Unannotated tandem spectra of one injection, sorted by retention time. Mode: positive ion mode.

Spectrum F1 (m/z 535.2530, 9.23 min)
> 419.185;28
> 433.200;71
> 434.248;73
> 435.254;98
> 436.259;23
> 447.214;96
> 448.264;36
> 461.229;30
> 462.232;24
> 506.235;56
> 506.458;23
> 507.275;100
> 508.280;50
> 509.284;30

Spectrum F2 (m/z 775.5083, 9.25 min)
> 99.045;16
> 145.047;18
> 165.071;15
> 270.979;15
> 313.276;18
> 335.260;21
> 442.293;29
> 446.321;15
> 475.340;17
> 497.307;100
> 498.306;44
> 519.291;66
> 520.302;32
> 705.292;15

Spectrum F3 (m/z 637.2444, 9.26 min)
> 464.219;21
> 475.243;19
> 477.223;41
> 478.236;20
> 491.205;61
> 493.256;20
> 501.227;47
> 502.234;49
> 519.238;100
> 520.245;25
> 536.242;100
> 537.243;51
> 564.242;28
> 565.241;23

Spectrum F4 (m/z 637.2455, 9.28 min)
> 226.952;25
> 430.909;29
> 491.207;78
> 492.210;39
> 492.254;26
> 501.230;61
> 502.230;33
> 503.201;32
> 504.204;24
> 519.237;100
> 520.244;44
> 536.240;100
> 537.242;60
> 619.250;35

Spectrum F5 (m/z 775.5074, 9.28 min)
> 176.072;20
> 185.042;24
> 215.145;21
> 313.269;37
> 442.298;18
> 461.319;16
> 470.906;16
> 497.309;100
> 498.313;43
> 499.301;19
> 519.295;31
> 617.180;17
> 664.057;16
> 676.218;16

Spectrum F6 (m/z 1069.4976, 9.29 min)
> 271.927;8
> 282.970;9
> 302.173;7
> 524.826;7
> 533.251;24
> 534.255;14
> 534.759;8
> 535.271;100
> 536.276;19
> 537.275;12
> 577.438;10
> 618.587;10
> 937.695;8
> 1067.647;8

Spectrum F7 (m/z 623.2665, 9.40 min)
> 227.954;10
> 263.127;11
> 421.234;12
> 422.898;10
> 424.890;11
> 498.920;13
> 500.224;12
> 531.238;14
> 549.242;22
> 550.255;59
> 551.257;11
> 605.269;11
> 621.269;100
> 621.400;10

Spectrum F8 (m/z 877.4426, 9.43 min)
> 226.950;100
> 229.143;58
> 335.259;70
> 341.307;72
> 570.746;54
> 583.245;84
> 645.800;58
> 779.316;54
> 813.784;55
> 857.513;59
> 875.033;53
> 875.434;70
> 875.504;53
> 875.658;53

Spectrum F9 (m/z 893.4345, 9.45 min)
> 226.948;53
> 270.983;68
> 387.033;30
> 539.145;36
> 583.251;100
> 584.254;37
> 655.265;32
> 795.392;29
> 875.457;56
> 876.458;65
> 889.571;30
> 890.512;55
> 891.456;80
> 891.558;30

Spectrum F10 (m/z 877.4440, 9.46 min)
> 149.020;31
> 158.968;38
> 168.103;35
> 226.950;29
> 313.279;36
> 339.196;29
> 345.038;32
> 359.141;32
> 484.737;29
> 583.239;100
> 585.247;28
> 733.463;28
> 740.861;27
> 873.489;31

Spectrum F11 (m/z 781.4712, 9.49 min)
> 272.169;12
> 315.193;15
> 469.275;35
> 583.341;17
> 599.434;13
> 651.409;21
> 653.393;31
> 654.383;18
> 693.424;19
> 694.424;23
> 733.448;44
> 761.473;14
> 778.540;11
> 779.489;100

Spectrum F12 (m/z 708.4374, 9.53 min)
> 53.074;30
> 158.963;29
> 181.142;32
> 226.954;100
> 239.086;35
> 362.926;43
> 432.926;28
> 647.483;31
> 690.626;28
> 705.380;40
> 705.466;37
> 705.488;53
> 705.979;42
> 706.488;53

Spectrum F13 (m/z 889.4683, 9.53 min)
> 270.987;51
> 401.046;39
> 459.044;28
> 575.274;62
> 577.224;31
> 577.267;36
> 583.252;100
> 655.285;51
> 765.379;30
> 783.395;28
> 795.394;29
> 829.419;30
> 875.457;27
> 887.572;31

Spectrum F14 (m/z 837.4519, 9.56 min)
> 226.950;64
> 249.001;50
> 353.268;43
> 362.926;56
> 373.230;76
> 430.923;50
> 566.893;65
> 611.465;90
> 612.465;43
> 615.486;100
> 680.635;42
> 702.862;86
> 770.910;41
> 775.525;62

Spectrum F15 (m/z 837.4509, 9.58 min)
> 226.951;39
> 249.008;30
> 317.227;21
> 333.247;31
> 373.235;29
> 566.889;67
> 589.476;24
> 611.466;100
> 612.466;42
> 615.492;39
> 631.195;21
> 634.868;25
> 702.856;21
> 775.528;58

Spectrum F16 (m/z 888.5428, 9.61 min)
> 270.989;41
> 286.982;45
> 473.237;29
> 575.260;61
> 576.271;25
> 583.248;100
> 655.271;32
> 725.355;28
> 755.346;26
> 765.380;46
> 766.391;27
> 795.385;45
> 807.393;44
> 875.454;51

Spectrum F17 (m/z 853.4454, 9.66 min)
> 226.956;31
> 313.280;19
> 315.199;28
> 372.220;16
> 609.443;35
> 611.460;54
> 615.236;17
> 627.462;61
> 795.431;19
> 835.463;82
> 836.470;81
> 837.478;100
> 838.473;66
> 851.586;24

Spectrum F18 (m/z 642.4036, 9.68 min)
> 133.087;30
> 158.968;26
> 294.937;30
> 309.101;26
> 424.892;26
> 427.236;36
> 481.425;27
> 488.768;28
> 608.892;32
> 627.489;47
> 631.941;30
> 639.287;33
> 639.936;100
> 640.440;59

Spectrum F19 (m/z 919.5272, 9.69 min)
> 226.950;70
> 492.309;50
> 503.247;84
> 577.227;53
> 578.249;47
> 583.264;45
> 591.254;69
> 621.233;48
> 677.979;55
> 678.303;46
> 789.989;100
> 843.145;52
> 857.657;44
> 869.433;48

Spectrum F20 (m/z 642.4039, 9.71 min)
> 132.985;52
> 144.080;47
> 230.093;52
> 254.891;59
> 298.922;70
> 306.886;64
> 375.205;48
> 386.344;45
> 430.315;46
> 504.261;48
> 577.499;48
> 639.350;46
> 639.951;100
> 640.440;52

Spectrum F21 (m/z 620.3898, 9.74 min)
> 133.081;50
> 175.146;54
> 226.957;37
> 281.018;34
> 313.269;58
> 353.318;34
> 359.281;40
> 398.902;44
> 477.760;44
> 522.599;41
> 550.264;100
> 610.416;37
> 618.413;56
> 618.536;51

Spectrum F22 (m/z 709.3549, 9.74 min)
> 421.247;14
> 465.225;13
> 502.215;17
> 561.346;12
> 600.332;54
> 601.330;31
> 602.338;11
> 617.340;31
> 618.318;14
> 618.349;12
> 690.363;100
> 691.370;54
> 692.371;11
> 707.461;11

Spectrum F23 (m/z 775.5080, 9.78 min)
> 216.920;20
> 220.932;25
> 226.949;34
> 282.285;20
> 289.774;28
> 313.273;53
> 335.261;25
> 413.277;35
> 456.853;20
> 497.306;100
> 498.307;25
> 519.292;54
> 547.515;21
> 603.538;24

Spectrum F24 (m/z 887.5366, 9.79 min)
> 270.985;45
> 282.975;24
> 313.277;30
> 515.251;32
> 575.263;81
> 576.265;58
> 577.232;28
> 583.250;100
> 655.263;34
> 767.363;31
> 789.369;35
> 807.399;53
> 847.422;58
> 875.463;45

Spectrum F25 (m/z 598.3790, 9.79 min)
> 226.945;74
> 262.120;65
> 317.153;64
> 472.795;76
> 507.677;65
> 560.964;65
> 569.325;68
> 587.395;89
> 587.906;83
> 588.920;67
> 594.454;65
> 595.907;77
> 596.400;79
> 596.436;100

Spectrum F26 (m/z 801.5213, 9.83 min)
> 203.179;21
> 226.950;28
> 294.931;23
> 322.210;27
> 440.370;23
> 494.002;23
> 494.559;60
> 495.563;26
> 497.312;100
> 498.313;27
> 533.250;23
> 545.304;37
> 629.012;24
> 799.529;45

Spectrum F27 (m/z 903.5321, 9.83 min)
> 362.923;47
> 430.919;40
> 460.223;55
> 515.243;45
> 519.242;40
> 520.251;57
> 559.222;43
> 575.267;55
> 606.277;49
> 611.462;41
> 661.306;100
> 825.522;38
> 886.570;36
> 901.550;48

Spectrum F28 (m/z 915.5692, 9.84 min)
> 70.908;64
> 226.953;55
> 253.067;59
> 362.924;57
> 466.249;68
> 494.556;71
> 503.244;85
> 577.226;79
> 591.254;99
> 677.286;97
> 869.432;100
> 870.444;61
> 912.684;59
> 913.659;80

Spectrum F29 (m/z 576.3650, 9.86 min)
> 171.185;52
> 240.115;59
> 254.135;52
> 303.888;54
> 306.899;54
> 439.247;57
> 502.207;59
> 538.374;48
> 543.916;53
> 565.400;48
> 573.439;62
> 573.898;56
> 574.406;59
> 574.448;100

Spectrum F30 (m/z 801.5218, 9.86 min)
> 95.905;44
> 218.121;45
> 313.273;46
> 407.375;44
> 497.306;86
> 498.907;43
> 523.336;63
> 545.302;100
> 546.324;48
> 563.312;43
> 624.513;84
> 798.644;52
> 799.561;50
> 799.995;44

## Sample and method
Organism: Cyanobacteria
Mass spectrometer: maXis
Preparation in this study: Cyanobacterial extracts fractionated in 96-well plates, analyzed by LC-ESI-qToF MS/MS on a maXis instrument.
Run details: method: LC-ESI-qToF MS/MS, maXis
Study: Cyanobacteria
